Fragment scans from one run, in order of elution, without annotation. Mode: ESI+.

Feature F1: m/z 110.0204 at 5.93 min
#1 x = 86.004; i = 0.163
#2 x = 87.006; i = 1.000
#3 x = 88.007; i = 0.195
#4 x = 96.010; i = 0.290
#5 x = 98.018; i = 0.121
#6 x = 105.015; i = 0.147
#7 x = 110.021; i = 0.253

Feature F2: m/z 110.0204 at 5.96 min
#1 x = 77.936; i = 0.115
#2 x = 78.002; i = 0.167
#3 x = 86.010; i = 0.096
#4 x = 87.005; i = 1.000
#5 x = 96.011; i = 0.555
#6 x = 96.088; i = 0.067
#7 x = 97.009; i = 0.129
#8 x = 98.013; i = 0.239
#9 x = 105.013; i = 0.062
#10 x = 110.023; i = 0.225

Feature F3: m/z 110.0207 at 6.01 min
#1 x = 77.998; i = 0.077
#2 x = 86.005; i = 0.080
#3 x = 86.887; i = 0.117
#4 x = 87.004; i = 1.000
#5 x = 96.012; i = 0.268
#6 x = 99.014; i = 0.221
#7 x = 105.019; i = 0.154
#8 x = 107.997; i = 0.094

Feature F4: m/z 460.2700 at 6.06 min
#1 x = 107.078; i = 0.082
#2 x = 119.085; i = 0.793
#3 x = 120.089; i = 0.249
#4 x = 135.083; i = 0.414
#5 x = 136.083; i = 0.114
#6 x = 188.110; i = 0.098
#7 x = 281.134; i = 0.149
#8 x = 415.212; i = 1.000
#9 x = 416.214; i = 0.390
#10 x = 460.271; i = 0.493

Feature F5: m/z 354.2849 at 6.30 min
#1 x = 80.946; i = 0.111
#2 x = 103.075; i = 1.000
#3 x = 141.054; i = 0.138
#4 x = 175.133; i = 0.608
#5 x = 220.937; i = 0.230
#6 x = 250.902; i = 0.106
#7 x = 294.958; i = 0.152
#8 x = 294.987; i = 0.129
#9 x = 321.062; i = 0.143
#10 x = 354.285; i = 0.636

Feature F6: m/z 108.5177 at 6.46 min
#1 x = 87.002; i = 0.059
#2 x = 90.687; i = 0.134
#3 x = 96.011; i = 0.169
#4 x = 98.513; i = 1.000

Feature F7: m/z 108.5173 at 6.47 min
#1 x = 87.005; i = 0.140
#2 x = 97.515; i = 0.062
#3 x = 98.513; i = 1.000
#4 x = 106.520; i = 0.055

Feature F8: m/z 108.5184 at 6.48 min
#1 x = 78.001; i = 0.348
#2 x = 87.004; i = 1.000
#3 x = 96.010; i = 0.985
#4 x = 98.014; i = 0.394

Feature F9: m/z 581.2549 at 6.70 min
#1 x = 143.003; i = 0.031
#2 x = 187.096; i = 0.055
#3 x = 188.106; i = 0.031
#4 x = 229.136; i = 0.037
#5 x = 355.142; i = 0.091
#6 x = 376.782; i = 0.034
#7 x = 394.962; i = 0.033
#8 x = 488.082; i = 0.034
#9 x = 516.866; i = 0.031
#10 x = 581.256; i = 1.000

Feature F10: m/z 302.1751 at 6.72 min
#1 x = 119.053; i = 0.120
#2 x = 135.043; i = 0.180
#3 x = 144.059; i = 0.112
#4 x = 178.051; i = 1.000
#5 x = 179.055; i = 0.168
#6 x = 185.107; i = 0.196
#7 x = 192.068; i = 0.224
#8 x = 220.099; i = 0.240
#9 x = 221.102; i = 0.192
#10 x = 257.149; i = 0.156

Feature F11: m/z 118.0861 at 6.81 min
#1 x = 76.937; i = 0.071
#2 x = 118.086; i = 1.000

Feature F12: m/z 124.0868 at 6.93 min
#1 x = 84.960; i = 0.134
#2 x = 124.087; i = 1.000

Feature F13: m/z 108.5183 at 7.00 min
#1 x = 86.005; i = 0.500
#2 x = 87.007; i = 0.243
#3 x = 96.010; i = 1.000
#4 x = 99.950; i = 0.115

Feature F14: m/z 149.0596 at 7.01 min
#1 x = 128.016; i = 0.083
#2 x = 132.004; i = 0.090
#3 x = 149.060; i = 1.000

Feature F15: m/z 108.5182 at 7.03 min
#1 x = 87.006; i = 1.000
#2 x = 87.038; i = 0.256
#3 x = 90.904; i = 0.197
#4 x = 96.011; i = 0.701

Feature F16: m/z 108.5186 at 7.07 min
#1 x = 86.989; i = 0.253
#2 x = 87.006; i = 0.862
#3 x = 94.011; i = 0.448
#4 x = 96.009; i = 1.000
#5 x = 105.015; i = 0.356

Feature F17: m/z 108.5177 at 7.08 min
#1 x = 86.007; i = 0.318
#2 x = 87.006; i = 1.000
#3 x = 87.050; i = 0.364
#4 x = 96.010; i = 0.636
#5 x = 97.027; i = 0.136
#6 x = 104.018; i = 0.273

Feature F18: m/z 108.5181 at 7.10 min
#1 x = 87.005; i = 1.000
#2 x = 95.012; i = 0.210
#3 x = 96.010; i = 0.655

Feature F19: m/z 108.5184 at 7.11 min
#1 x = 87.005; i = 0.203
#2 x = 96.006; i = 0.059
#3 x = 97.506; i = 0.057
#4 x = 97.623; i = 0.038
#5 x = 98.512; i = 1.000
#6 x = 105.539; i = 0.055

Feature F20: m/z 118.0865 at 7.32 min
#1 x = 93.034; i = 0.095
#2 x = 118.088; i = 1.000

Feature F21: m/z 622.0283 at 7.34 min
#1 x = 201.973; i = 0.062
#2 x = 245.939; i = 0.083
#3 x = 269.942; i = 0.053
#4 x = 289.941; i = 0.104
#5 x = 307.962; i = 0.042
#6 x = 475.993; i = 0.051
#7 x = 477.980; i = 0.041
#8 x = 540.014; i = 0.059
#9 x = 540.722; i = 0.041
#10 x = 622.029; i = 1.000

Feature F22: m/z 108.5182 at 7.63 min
#1 x = 77.997; i = 0.155
#2 x = 87.005; i = 1.000
#3 x = 88.957; i = 0.062
#4 x = 95.029; i = 0.065
#5 x = 96.010; i = 0.416
#6 x = 97.953; i = 0.033
#7 x = 98.015; i = 0.041
#8 x = 99.012; i = 0.100
#9 x = 105.014; i = 0.064

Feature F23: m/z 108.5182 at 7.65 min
#1 x = 87.004; i = 0.732
#2 x = 96.009; i = 1.000
#3 x = 97.992; i = 0.537
#4 x = 105.018; i = 0.854

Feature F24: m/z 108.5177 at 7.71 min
#1 x = 82.997; i = 0.228
#2 x = 87.005; i = 1.000
#3 x = 90.945; i = 0.126
#4 x = 95.991; i = 0.222
#5 x = 96.012; i = 0.611
#6 x = 98.951; i = 0.102

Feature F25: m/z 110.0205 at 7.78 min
#1 x = 86.007; i = 0.112
#2 x = 86.989; i = 0.129
#3 x = 87.006; i = 1.000
#4 x = 88.005; i = 0.178
#5 x = 96.011; i = 0.258
#6 x = 97.008; i = 0.101
#7 x = 98.016; i = 0.226
#8 x = 99.015; i = 0.059
#9 x = 105.010; i = 0.108
#10 x = 110.023; i = 0.226

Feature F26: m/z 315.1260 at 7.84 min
#1 x = 149.060; i = 1.000
#2 x = 157.073; i = 0.119
#3 x = 161.984; i = 0.071
#4 x = 219.962; i = 0.104
#5 x = 251.892; i = 0.086
#6 x = 278.973; i = 0.078
#7 x = 279.934; i = 0.104
#8 x = 291.964; i = 0.074
#9 x = 297.239; i = 0.100
#10 x = 310.896; i = 0.078

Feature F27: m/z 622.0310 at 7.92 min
#1 x = 232.926; i = 0.052
#2 x = 245.943; i = 0.073
#3 x = 247.922; i = 0.064
#4 x = 254.929; i = 0.066
#5 x = 287.950; i = 0.096
#6 x = 475.990; i = 0.092
#7 x = 477.979; i = 0.120
#8 x = 540.001; i = 0.155
#9 x = 563.229; i = 0.052
#10 x = 622.031; i = 1.000

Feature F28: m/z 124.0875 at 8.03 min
#1 x = 116.956; i = 0.049
#2 x = 124.087; i = 1.000

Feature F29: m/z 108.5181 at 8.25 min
#1 x = 82.997; i = 0.342
#2 x = 85.997; i = 0.354
#3 x = 87.005; i = 1.000
#4 x = 95.904; i = 0.316
#5 x = 96.010; i = 0.544

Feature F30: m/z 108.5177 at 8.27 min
#1 x = 87.006; i = 0.243
#2 x = 93.042; i = 0.103
#3 x = 96.011; i = 0.194
#4 x = 98.513; i = 1.000

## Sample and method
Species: Citrus sinensis
Acquired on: maXis 4G
Preparation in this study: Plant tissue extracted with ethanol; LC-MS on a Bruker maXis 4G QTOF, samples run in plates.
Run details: health: Survivor; strain: Ruby Red; hlb disease rating: 1; material: Leaf; genotype: rootstock: 897 (Cleo x Flying Dragon Trifoliate)
Project: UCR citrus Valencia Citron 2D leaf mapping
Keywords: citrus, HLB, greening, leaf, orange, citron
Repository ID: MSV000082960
